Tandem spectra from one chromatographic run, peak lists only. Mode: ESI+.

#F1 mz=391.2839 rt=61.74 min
peak_mz: 279.1321 148.9769 113.0530 261.0376 166.9755 71.1046 373.2622 294.3302
intensity: 1.000 0.958 0.331 0.205 0.187 0.139 0.086 0.042

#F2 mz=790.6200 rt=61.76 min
peak_mz: 605.5852 183.9960 185.0353 237.1421 186.0030 649.6472 747.5775 239.1343 238.1081 772.8258
intensity: 1.000 0.751 0.174 0.143 0.114 0.103 0.079 0.059 0.049 0.036

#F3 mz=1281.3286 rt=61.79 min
peak_mz: 355.1701 429.1370 1247.3962 563.1429 341.0498 638.1913 565.2213 415.0986 639.1334 637.2378
intensity: 1.000 0.845 0.754 0.552 0.478 0.466 0.445 0.436 0.407 0.373

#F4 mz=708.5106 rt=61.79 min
peak_mz: 495.2657 551.3278 439.2030 184.0730 607.3910
intensity: 1.000 0.347 0.237 0.119 0.056

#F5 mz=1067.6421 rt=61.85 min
peak_mz: 899.4564 843.3941 955.5190 787.3301 1011.5809
intensity: 1.000 0.941 0.848 0.206 0.124

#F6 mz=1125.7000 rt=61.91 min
peak_mz: 1067.6776 1107.8776 1107.1472 1066.2161 836.8816 1069.6539 1089.9814 1069.0425 1011.9868 1051.9204
intensity: 1.000 0.366 0.282 0.204 0.163 0.125 0.124 0.123 0.112 0.110

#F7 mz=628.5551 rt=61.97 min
peak_mz: 355.2873 523.5231 551.5496 383.3296 355.9458 610.6851
intensity: 1.000 0.484 0.326 0.281 0.052 0.032

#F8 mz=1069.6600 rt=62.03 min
peak_mz: 957.5245 901.4615 845.3991 844.3965 900.4579 956.5201 1013.5861 789.3329 788.3337 843.3952
intensity: 1.000 0.949 0.794 0.433 0.407 0.288 0.177 0.151 0.073 0.053

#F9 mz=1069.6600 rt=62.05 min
peak_mz: 1013.6335 1012.6561 957.5822 956.6119 1014.3948
intensity: 1.000 0.151 0.143 0.038 0.033

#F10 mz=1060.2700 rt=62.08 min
peak_mz: 356.9949 373.1425 355.0357 371.1240 431.0956 372.1630 281.1225 447.1636 343.0134 355.9958
intensity: 1.000 0.925 0.857 0.646 0.629 0.611 0.603 0.519 0.487 0.482

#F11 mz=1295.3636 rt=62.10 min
peak_mz: 1261.3679 1260.3854 429.1460 503.1560 355.1239 1245.2056 370.8155 990.7959 1193.4288 1055.5986
intensity: 1.000 0.250 0.215 0.133 0.132 0.112 0.098 0.093 0.087 0.085

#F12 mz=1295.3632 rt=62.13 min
peak_mz: 1260.3468 1259.4982 1244.3297 355.1085 1257.9811 1243.0227 430.1211 502.7502 520.0212 1176.3282
intensity: 1.000 0.454 0.303 0.228 0.160 0.134 0.131 0.114 0.110 0.106

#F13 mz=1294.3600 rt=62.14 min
peak_mz: 1259.4498 429.1512 1258.5685 355.1456 503.1572 281.1414 1192.0519 309.2582 1242.2635 841.8719
intensity: 1.000 0.659 0.346 0.294 0.235 0.156 0.122 0.109 0.083 0.081

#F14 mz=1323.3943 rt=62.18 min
peak_mz: 1260.2888 429.1358 355.0600 446.3030 356.1069 503.9832 430.1242 503.1391 371.1414 281.0274
intensity: 1.000 0.696 0.623 0.309 0.282 0.250 0.240 0.207 0.178 0.175

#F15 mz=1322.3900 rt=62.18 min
peak_mz: 429.0656 355.1073 1259.3229 503.2096 340.9922 281.0357 1258.3848 371.1933 445.1738 430.1630
intensity: 1.000 0.651 0.615 0.559 0.244 0.221 0.177 0.159 0.112 0.107

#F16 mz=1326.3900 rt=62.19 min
peak_mz: 1263.3746 357.0964 429.1540 355.1049 432.0882 281.0878 430.1754 356.0298 506.0968 1279.9235
intensity: 1.000 0.577 0.480 0.372 0.294 0.258 0.250 0.239 0.222 0.212

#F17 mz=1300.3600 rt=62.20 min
peak_mz: 1265.2869 356.0874 357.0482 430.6754
intensity: 1.000 0.233 0.178 0.171

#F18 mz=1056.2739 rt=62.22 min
peak_mz: 371.1093 355.0753 445.1472 372.2143 341.0296 446.1867 430.1317 281.0919 356.1172 267.0740
intensity: 1.000 0.911 0.601 0.454 0.448 0.388 0.328 0.327 0.322 0.298

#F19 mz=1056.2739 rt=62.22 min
peak_mz: 371.1434 355.0847 429.1830 445.1656 341.0063 281.0297 267.0806 324.9804 503.1880 251.0519
intensity: 1.000 0.954 0.709 0.672 0.549 0.526 0.249 0.245 0.203 0.197

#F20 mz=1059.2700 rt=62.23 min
peak_mz: 355.0546 371.1006 372.0356 356.0515 357.0224 446.1530 445.1786 373.1101 430.0972 447.1119
intensity: 1.000 0.929 0.838 0.827 0.822 0.701 0.672 0.656 0.605 0.579

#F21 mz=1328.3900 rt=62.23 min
peak_mz: 1265.4045 433.2213 432.0901 445.0452 505.2244 355.1061 343.0999 431.1869 521.1522 1295.1904
intensity: 1.000 0.489 0.406 0.343 0.336 0.269 0.268 0.266 0.211 0.201

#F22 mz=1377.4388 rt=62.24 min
peak_mz: 1318.7500 1360.2405 1348.3920 1042.0919 787.7665
intensity: 1.000 0.716 0.479 0.312 0.288

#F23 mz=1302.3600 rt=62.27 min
peak_mz: 1302.3616 1267.3176
intensity: 1.000 0.009

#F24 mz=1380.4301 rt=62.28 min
peak_mz: 1350.4438 1320.2445 1154.1938 1039.1729 1362.1823 1301.1740 1321.1671 1266.3545
intensity: 1.000 0.851 0.773 0.526 0.347 0.325 0.304 0.136

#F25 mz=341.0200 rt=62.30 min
peak_mz: 324.9189 285.2229 267.2755 323.2659 95.1202 109.1351 111.0525 325.9484 97.1251 137.0691
intensity: 1.000 0.452 0.303 0.175 0.167 0.154 0.149 0.140 0.127 0.118

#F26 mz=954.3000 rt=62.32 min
peak_mz: 237.0789 238.0796 239.0757 311.0992 163.0616 223.0630 771.5384 494.1810 359.1545 104.9985
intensity: 1.000 0.199 0.163 0.056 0.048 0.042 0.038 0.032 0.031 0.030

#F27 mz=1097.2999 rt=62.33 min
peak_mz: 1078.9796 810.0044 835.8221 935.6006 1079.9755 996.0686 1020.8698 1037.6864 812.8596 956.0693
intensity: 1.000 0.689 0.604 0.586 0.473 0.464 0.395 0.324 0.318 0.303

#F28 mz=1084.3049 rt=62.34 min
peak_mz: 371.1366 445.2063 356.0363 355.1659 1066.9918 446.1808 341.0521 429.0617 372.1413 430.0690
intensity: 1.000 0.841 0.746 0.636 0.528 0.458 0.444 0.319 0.279 0.260

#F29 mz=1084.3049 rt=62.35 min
peak_mz: 371.1656 445.2056 355.1041 341.1176 429.2205 1066.8993 519.3483 281.0435 811.8666 1049.0463
intensity: 1.000 0.695 0.502 0.436 0.371 0.345 0.290 0.199 0.181 0.173

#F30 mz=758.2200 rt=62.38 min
peak_mz: 299.0619 281.0513 359.0287 149.0449 415.0368 341.0180 355.0699 184.0732 221.0843 225.0429
intensity: 1.000 0.797 0.749 0.699 0.542 0.495 0.441 0.435 0.415 0.337

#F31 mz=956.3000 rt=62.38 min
peak_mz: 900.4592 899.4535 237.0789 844.3979 239.0755 238.0808 843.3948 240.0798 647.3301 351.8703
intensity: 1.000 0.397 0.339 0.208 0.150 0.092 0.088 0.042 0.041 0.040

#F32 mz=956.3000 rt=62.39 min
peak_mz: 907.1918 900.4865 899.4911 237.0171 239.0221
intensity: 1.000 0.228 0.185 0.062 0.041

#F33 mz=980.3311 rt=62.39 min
peak_mz: 903.3796 429.1001 503.1718 962.9325 355.1027 281.0809 962.0120 836.8805 963.7399 415.0738
intensity: 1.000 0.951 0.600 0.511 0.396 0.396 0.382 0.222 0.207 0.178

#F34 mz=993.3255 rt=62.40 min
peak_mz: 975.7780 811.7257 933.8542 917.8419 869.7355 976.9705 930.1995 974.9310 935.6445 810.8070
intensity: 1.000 0.542 0.434 0.359 0.333 0.315 0.294 0.283 0.274 0.269

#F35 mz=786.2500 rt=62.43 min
peak_mz: 183.9957 726.5155 727.6129 644.6417 767.7122 768.7432 503.0550 667.0520 645.7286 429.0560
intensity: 1.000 0.530 0.145 0.135 0.109 0.095 0.093 0.092 0.065 0.064

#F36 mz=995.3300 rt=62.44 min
peak_mz: 952.1416 933.7992 978.7432 594.4836 786.3025 672.5259 935.0067 937.5685 797.6390 339.3525
intensity: 1.000 0.931 0.907 0.888 0.830 0.791 0.662 0.653 0.617 0.616

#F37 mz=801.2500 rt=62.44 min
peak_mz: 184.0516 659.7577 660.6382 782.6832 741.5537 742.6821 185.1500 783.8796 757.6780 677.6720
intensity: 1.000 0.637 0.585 0.219 0.140 0.125 0.112 0.111 0.076 0.068

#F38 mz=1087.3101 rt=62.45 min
peak_mz: 371.1594 356.0945 1068.8746 355.0663 1052.2343 1038.0798 802.7936 448.2911 447.1562 775.6746
intensity: 1.000 0.964 0.948 0.878 0.674 0.600 0.587 0.388 0.378 0.360

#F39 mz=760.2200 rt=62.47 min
peak_mz: 299.0615 149.0447 281.0509 359.0283 221.0840 361.0258 301.0586 184.0729 417.0350 225.0427
intensity: 1.000 0.986 0.863 0.576 0.530 0.496 0.468 0.449 0.448 0.372

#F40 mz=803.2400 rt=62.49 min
peak_mz: 184.0157 759.6890 760.6517 661.7379 744.7285 185.0555 784.8519 356.2130 355.1980 785.8770
intensity: 1.000 0.420 0.230 0.145 0.134 0.112 0.102 0.071 0.070 0.070

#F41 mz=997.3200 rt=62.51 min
peak_mz: 835.8136 371.1011 341.0097 446.2466 342.1121 355.1036 389.3106 430.1209 520.1687 445.1753
intensity: 1.000 0.332 0.293 0.241 0.232 0.230 0.157 0.148 0.134 0.131

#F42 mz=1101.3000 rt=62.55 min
peak_mz: 1083.9580 1078.8848 1090.5692 1083.0426 845.7780 372.3626 1040.0686 812.8721 1012.8027 374.4068
intensity: 1.000 0.434 0.427 0.364 0.296 0.239 0.224 0.224 0.210 0.202

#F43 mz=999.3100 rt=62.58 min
peak_mz: 447.0917 371.0950 355.0566 836.8137 837.8065 445.1277 342.0738 374.1026 980.8385 372.9815
intensity: 1.000 0.975 0.850 0.792 0.768 0.740 0.699 0.643 0.601 0.586

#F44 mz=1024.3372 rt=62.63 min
peak_mz: 1005.9852 1006.9817 371.0834 415.3540 445.1450 389.3071 447.3353 341.0569 429.1143 862.6294
intensity: 1.000 0.503 0.427 0.418 0.413 0.349 0.349 0.325 0.279 0.247

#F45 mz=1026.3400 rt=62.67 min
peak_mz: 1009.0293 402.3519 1008.1967 356.0486 503.3022 281.1424 669.9175 449.2932 768.7424 967.8907
intensity: 1.000 0.723 0.530 0.466 0.462 0.459 0.416 0.340 0.331 0.313

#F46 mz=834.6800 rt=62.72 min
peak_mz: 776.6702 775.6895 774.6373 652.7068 446.4091
intensity: 1.000 0.067 0.063 0.047 0.033

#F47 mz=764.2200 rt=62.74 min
peak_mz: 184.0424 283.0242 507.1454 509.1133 185.0203 433.1258 284.0270 508.1567 285.0256 506.1447
intensity: 1.000 0.285 0.284 0.211 0.179 0.166 0.165 0.147 0.144 0.126

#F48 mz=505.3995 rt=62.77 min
peak_mz: 487.3976 283.0490 280.9648 282.0613 417.0699 460.2904 489.2198 488.3878 342.9635 447.0376
intensity: 1.000 0.608 0.534 0.399 0.384 0.334 0.171 0.166 0.156 0.153

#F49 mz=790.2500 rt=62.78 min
peak_mz: 183.9932 184.9831 771.6832 605.6567 185.9664 772.6136
intensity: 1.000 0.204 0.118 0.081 0.055 0.030

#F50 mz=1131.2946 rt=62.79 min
peak_mz: 355.0536 371.1547 445.0683 340.9637 356.0334 429.1050 357.0947 446.1302 431.0669 430.1144
intensity: 1.000 0.924 0.645 0.586 0.542 0.496 0.467 0.413 0.394 0.393

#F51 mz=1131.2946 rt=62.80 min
peak_mz: 371.1018 445.1084 355.0719 429.1848 372.0903 446.1420 356.0492 341.0616 430.0822 281.0305
intensity: 1.000 0.878 0.830 0.647 0.599 0.513 0.454 0.441 0.404 0.311

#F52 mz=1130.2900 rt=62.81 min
peak_mz: 371.0696 355.0852 445.1233 429.1274 340.9742 281.0237 267.0346 324.9504 503.1040 519.1389
intensity: 1.000 0.905 0.653 0.580 0.446 0.321 0.280 0.180 0.164 0.160

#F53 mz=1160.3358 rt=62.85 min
peak_mz: 1111.2389 429.0455 355.0068 1125.3267 503.1662 281.0174 1110.1104 341.0189 445.0314 371.1068
intensity: 1.000 0.522 0.470 0.287 0.212 0.153 0.131 0.126 0.099 0.073

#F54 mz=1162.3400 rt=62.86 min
peak_mz: 1113.2784 1127.2350 429.0906 355.0234 1112.4226 430.0644 357.0165 356.0003 431.0648 503.1873
intensity: 1.000 0.416 0.350 0.310 0.224 0.151 0.149 0.147 0.140 0.130

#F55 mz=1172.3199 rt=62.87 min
peak_mz: 1156.1282 1155.1417 837.7565 1128.9004 1113.4713 371.2658 939.7532 865.3347 386.2898 783.6005
intensity: 1.000 0.777 0.732 0.703 0.479 0.404 0.400 0.400 0.382 0.363

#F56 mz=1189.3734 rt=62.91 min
peak_mz: 429.1480 355.1174 1112.2977 356.0802 430.1088 503.2118 341.0588 1126.3771 371.2064 504.1667
intensity: 1.000 0.747 0.729 0.494 0.435 0.363 0.347 0.322 0.258 0.245

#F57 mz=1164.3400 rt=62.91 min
peak_mz: 1115.4386 1129.2977 1114.6443 431.1154 357.1031 355.1604 430.1232 356.1313 429.2113 281.0717
intensity: 1.000 0.360 0.313 0.285 0.193 0.192 0.177 0.131 0.126 0.113

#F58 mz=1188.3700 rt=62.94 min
peak_mz: 429.0077 354.9982 1111.1528 340.9891 503.1094 280.9619 1125.4243 371.0755 445.1510 267.0036
intensity: 1.000 0.788 0.330 0.319 0.301 0.251 0.181 0.153 0.144 0.119

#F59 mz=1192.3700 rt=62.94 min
peak_mz: 431.1693 356.1622 430.2137 357.1624 355.0813 429.1737 1115.4375 433.0991 432.2079 342.0245
intensity: 1.000 0.802 0.789 0.679 0.556 0.501 0.500 0.483 0.475 0.376

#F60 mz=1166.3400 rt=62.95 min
peak_mz: 1117.2377 1131.4617 431.1521 1116.1937 357.0680 432.2524 430.1678 355.0976 506.4559 356.2000
intensity: 1.000 0.285 0.191 0.175 0.172 0.118 0.100 0.096 0.079 0.079

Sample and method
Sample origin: Mus musculus
Acquired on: LTQ Orbitrap Velos
Time: 2 days
Method: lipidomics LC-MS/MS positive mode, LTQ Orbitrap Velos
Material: lung
Dataset: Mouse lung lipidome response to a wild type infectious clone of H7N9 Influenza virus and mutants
